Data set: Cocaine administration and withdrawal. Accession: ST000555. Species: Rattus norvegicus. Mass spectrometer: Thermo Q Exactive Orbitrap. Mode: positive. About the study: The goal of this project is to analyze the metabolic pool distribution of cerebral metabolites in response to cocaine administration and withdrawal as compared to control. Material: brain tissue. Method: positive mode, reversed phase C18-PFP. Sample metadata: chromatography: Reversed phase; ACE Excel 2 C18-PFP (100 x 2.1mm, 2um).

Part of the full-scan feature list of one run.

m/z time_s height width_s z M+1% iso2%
593.4 367 2.7e4 9 - - -
538.3 367 2.7e4 14 - - -
498.2 367 2.6e4 6 - - -
766.6 367 2.4e4 13 - - -
355.9 367 2.2e4 4 - - -
376.1 367 3.4e4 16 - - -
644.4 367 2.7e4 9 - - -
587.4 367 2.6e4 4 - - -
894.4 368 5.2e4 15 - - -
870.5 368 3.1e4 9 - - -
355.1 368 2.8e4 7 - - -
388.1 368 2.7e4 19 - - -
681.3 368 2.5e4 10 - - -
879.9 368 2.4e4 5 1 61 -
934.1 368 2.4e4 5 - - -
927.4 368 2.3e4 9 - - -
672.2 368 2.2e4 7 - - -
640.2 368 8.8e4 10 - - -
691.2 368 5.9e4 13 - - -
682.3 368 3.4e4 11 - - -
424.3 368 3.1e4 7 - - -
412.5 368 2.6e4 6 - - -
598.3 368 2.6e4 9 - - -
842.2 368 2.3e4 7 - - -
354.4 368 2.3e4 17 - - -
364.2 368 2.3e4 6 - - -
700.2 369 5.9e4 6 1 67 -
596.3 369 3.4e4 19 - - -
881.8 369 2.6e4 3 - - -
95.5 369 2.6e4 6 - - -
276.0 369 2.3e4 14 - - -
308.1 369 2.2e4 4 - - -
288.1 369 6.9e4 9 - - -
300.0 369 6.4e4 11 - - -
669.2 369 5.3e4 14 - - -
302.1 369 2.9e4 13 - - -
754.1 369 2.6e4 7 - - -
227.1 369 2.4e4 22 - - -
300.4 370 9.5e4 9 - - -
666.2 370 6.3e4 17 - - -
611.4 370 5.0e4 19 - - -
684.1 370 3.9e4 10 1 61 -
423.1 370 3.8e4 4 - - -
286.2 370 3.6e4 10 - - -
920.5 370 2.5e4 7 - - -
401.2 370 2.4e4 12 - - -
730.1 370 2.2e4 5 - - -
254.8 370 6.5e4 9 - - -
895.5 370 3.9e4 13 - - -
865.3 370 2.8e4 7 - - -
880.7 370 2.4e4 3 - - -
692.2 371 3.5e4 16 - - -
242.9 371 3.1e4 10 - - -
484.1 371 2.9e4 8 - - -
886.8 371 2.5e4 5 1 70 -
699.0 371 2.3e4 6 - - -
609.4 371 7.9e4 16 - - -
281.2 371 4.4e4 9 - - -
668.2 372 1.0e5 10 - - -
260.2 372 2.3e4 10 - - -
268.0 373 5.4e4 4 - - -
204.0 373 4.9e4 8 - - -
313.3 373 4.4e4 5 - - -
698.2 373 3.6e4 7 - - -
696.5 373 2.4e4 8 - - -
230.1 373 2.3e4 7 - - -
581.8 373 2.3e4 6 - - -
690.3 373 9.8e4 4 - - -
689.3 373 7.7e4 6 - - -
234.0 373 4.9e4 19 - - -
218.2 373 3.8e4 12 - - -
605.4 373 3.4e4 14 - - -
266.0 373 3.2e4 9 - - -
903.8 373 3.1e4 5 - - -
311.1 373 2.9e4 17 - - -
269.9 373 2.8e4 8 - - -
688.4 373 2.3e4 3 - - -
327.0 373 2.3e4 6 - - -
278.2 373 2.2e4 12 - - -
141.2 374 1.0e5 9 - - -
300.8 374 5.6e4 7 - - -
281.6 374 5.3e4 3 - - -
607.5 374 5.2e4 5 - - -
844.4 374 4.5e4 13 1 62 -
714.2 374 4.1e4 12 1 62 -
283.8 374 3.8e4 15 - - -
253.0 374 3.8e4 5 - - -
297.0 374 3.8e4 10 - - -
312.3 374 2.8e4 7 - - -
598.4 374 2.7e4 3 - - -
391.1 374 2.7e4 14 - - -
621.1 374 2.5e4 12 - - -
635.5 374 2.2e4 9 - - -
630.2 374 3.6e4 4 1 55 -
634.3 374 3.2e4 9 - - -
844.7 374 3.1e4 4 - - -
267.0 374 3.0e4 7 - - -
579.9 374 2.3e4 9 - - -
385.0 374 2.3e4 5 - - -
565.2 374 2.2e4 5 - - -
